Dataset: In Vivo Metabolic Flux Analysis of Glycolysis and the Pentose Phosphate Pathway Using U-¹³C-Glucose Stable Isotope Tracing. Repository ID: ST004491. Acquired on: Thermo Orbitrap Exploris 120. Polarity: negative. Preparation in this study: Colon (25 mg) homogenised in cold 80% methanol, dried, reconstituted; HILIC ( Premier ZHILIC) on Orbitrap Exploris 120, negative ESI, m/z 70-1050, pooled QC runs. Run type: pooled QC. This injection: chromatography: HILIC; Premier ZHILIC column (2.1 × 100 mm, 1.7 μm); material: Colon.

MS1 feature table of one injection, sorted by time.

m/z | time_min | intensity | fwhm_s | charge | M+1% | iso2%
73.029 | 7.23 | 1.7e5 | 3 | - | - | -
112.015 | 7.24 | 6.8e4 | 2 | - | - | -
85.029 | 7.24 | 3.9e4 | 4 | - | - | -
131.083 | 7.25 | 7.8e4 | 4 | - | - | -
136.026 | 7.25 | 5.8e4 | 4 | - | - | -
111.020 | 7.26 | 7.1e4 | 2 | - | - | -
124.007 | 7.26 | 5.5e4 | 8 | - | - | -
126.031 | 7.26 | 3.7e4 | 93 | - | - | -
136.892 | 7.26 | 1.6e5 | 11 | - | - | -
85.004 | 7.26 | 1.4e5 | 13 | - | - | -
101.061 | 7.26 | 7.7e4 | 3 | - | - | -
135.895 | 7.26 | 5.3e4 | 9 | - | - | -
90.010 | 7.26 | 3.0e4 | 8 | - | - | -
73.029 | 7.27 | 1.8e5 | 4 | - | - | -
87.003 | 7.27 | 4.9e4 | 9 | - | - | -
108.032 | 7.28 | 4.5e4 | 5 | 1 | 7 | -
84.951 | 7.28 | 4.4e4 | 4 | - | - | -
79.018 | 7.28 | 3.9e4 | 4 | - | - | -
82.954 | 7.29 | 1.3e5 | 5 | - | - | -
118.016 | 7.29 | 1.1e5 | 7 | - | - | -
130.087 | 7.29 | 8.0e4 | 6 | - | - | -
76.970 | 7.29 | 3.2e4 | 11 | - | - | -
122.035 | 7.29 | 2.6e4 | 5 | - | - | -
98.949 | 7.30 | 2.7e5 | 6 | - | - | -
121.016 | 7.30 | 1.3e5 | 8 | - | - | -
99.926 | 7.30 | 1.3e5 | 4 | - | - | -
131.083 | 7.30 | 9.7e4 | 4 | - | - | -
104.013 | 7.30 | 6.7e4 | 4 | - | - | -
134.047 | 7.31 | 2.6e5 | 11 | - | - | -
80.002 | 7.31 | 1.4e5 | 8 | - | - | -
84.991 | 7.31 | 1.2e5 | 4 | - | - | -
111.020 | 7.31 | 7.0e4 | 2 | - | - | -
74.025 | 7.32 | 8.5e4 | 33 | - | - | -
118.918 | 7.32 | 4.6e4 | 17 | - | - | -
113.055 | 7.32 | 2.8e4 | 105 | - | - | -
78.959 | 7.32 | 1.4e5 | 5 | - | - | -
136.892 | 7.32 | 1.4e5 | 6 | - | - | -
84.991 | 7.32 | 1.1e5 | 2 | - | - | -
118.016 | 7.32 | 1.0e5 | 5 | - | - | -
101.061 | 7.32 | 8.2e4 | 4 | - | - | -
112.015 | 7.32 | 7.2e4 | 5 | - | - | -
94.981 | 7.32 | 7.0e4 | 5 | - | - | -
71.014 | 7.32 | 6.0e4 | 5 | - | - | -
116.072 | 7.33 | 4.9e4 | 5 | - | - | -
111.009 | 7.33 | 3.4e4 | 15 | - | - | -
98.949 | 7.34 | 2.7e5 | 4 | - | - | -
116.923 | 7.34 | 5.2e4 | 10 | - | - | -
100.946 | 7.35 | 8.8e4 | 19 | - | - | -
111.020 | 7.35 | 7.0e4 | 4 | - | - | -
84.951 | 7.35 | 5.0e4 | 4 | - | - | -
119.017 | 7.35 | 8.6e4 | 6 | - | - | -
99.926 | 7.36 | 1.3e5 | 3 | - | - | -
101.061 | 7.36 | 8.7e4 | 5 | - | - | -
112.999 | 7.36 | 5.0e4 | 7 | - | - | -
85.029 | 7.36 | 4.7e4 | 10 | - | - | -
129.019 | 7.36 | 3.6e4 | 24 | - | - | -
73.029 | 7.37 | 1.8e5 | 5 | - | - | -
82.954 | 7.37 | 1.5e5 | 5 | - | - | -
98.025 | 7.37 | 5.2e4 | 14 | - | - | -
135.042 | 7.38 | 1.6e5 | 5 | - | - | -
121.016 | 7.38 | 1.4e5 | 6 | - | - | -
84.991 | 7.38 | 1.3e5 | 5 | - | - | -
118.016 | 7.38 | 1.1e5 | 12 | - | - | -
126.905 | 7.38 | 1.1e5 | 12 | - | - | -
112.986 | 7.38 | 9.1e4 | 10 | - | - | -
130.087 | 7.38 | 7.2e4 | 2 | - | - | -
124.007 | 7.38 | 6.1e4 | 8 | - | - | -
92.025 | 7.38 | 3.9e4 | 15 | - | - | -
106.029 | 7.39 | 3.3e4 | 55 | - | - | -
122.035 | 7.39 | 2.9e4 | 9 | - | - | -
118.927 | 7.39 | 2.1e5 | 17 | - | - | -
80.002 | 7.39 | 1.5e5 | 10 | - | - | -
104.013 | 7.39 | 7.5e4 | 7 | - | - | -
137.036 | 7.39 | 6.0e4 | 213 | - | - | -
92.013 | 7.39 | 5.1e4 | 7 | - | - | -
79.018 | 7.40 | 4.2e4 | 16 | - | - | -
96.009 | 7.40 | 3.5e4 | 4 | - | - | -
98.949 | 7.41 | 2.6e5 | 2 | - | - | -
78.959 | 7.41 | 1.3e5 | 7 | - | - | -
145.027 | 7.41 | 1.0e5 | 2 | - | - | -
76.970 | 7.41 | 3.5e4 | 11 | - | - | -
96.970 | 7.42 | 1.3e5 | 5 | - | - | -
111.020 | 7.42 | 7.0e4 | 6 | - | - | -
135.042 | 7.42 | 1.6e5 | 3 | - | - | -
99.926 | 7.42 | 1.4e5 | 5 | - | - | -
82.954 | 7.42 | 1.4e5 | 3 | - | - | -
84.991 | 7.42 | 1.3e5 | 6 | - | - | -
121.016 | 7.42 | 1.2e5 | 2 | - | - | -
119.017 | 7.42 | 8.5e4 | 6 | - | - | -
144.032 | 7.42 | 8.0e4 | 16 | - | - | -
134.011 | 7.42 | 5.2e4 | 58 | - | - | -
98.025 | 7.42 | 5.0e4 | 5 | - | - | -
87.003 | 7.42 | 4.9e4 | 7 | - | - | -
112.999 | 7.42 | 4.9e4 | 3 | - | - | -
84.951 | 7.42 | 4.7e4 | 5 | - | - | -
109.016 | 7.43 | 8.6e4 | 34 | - | - | -
112.015 | 7.43 | 7.7e4 | 4 | - | - | -
136.026 | 7.43 | 6.9e4 | 4 | - | - | -
124.007 | 7.43 | 5.9e4 | 6 | - | - | -
92.013 | 7.43 | 5.3e4 | 5 | - | - | -
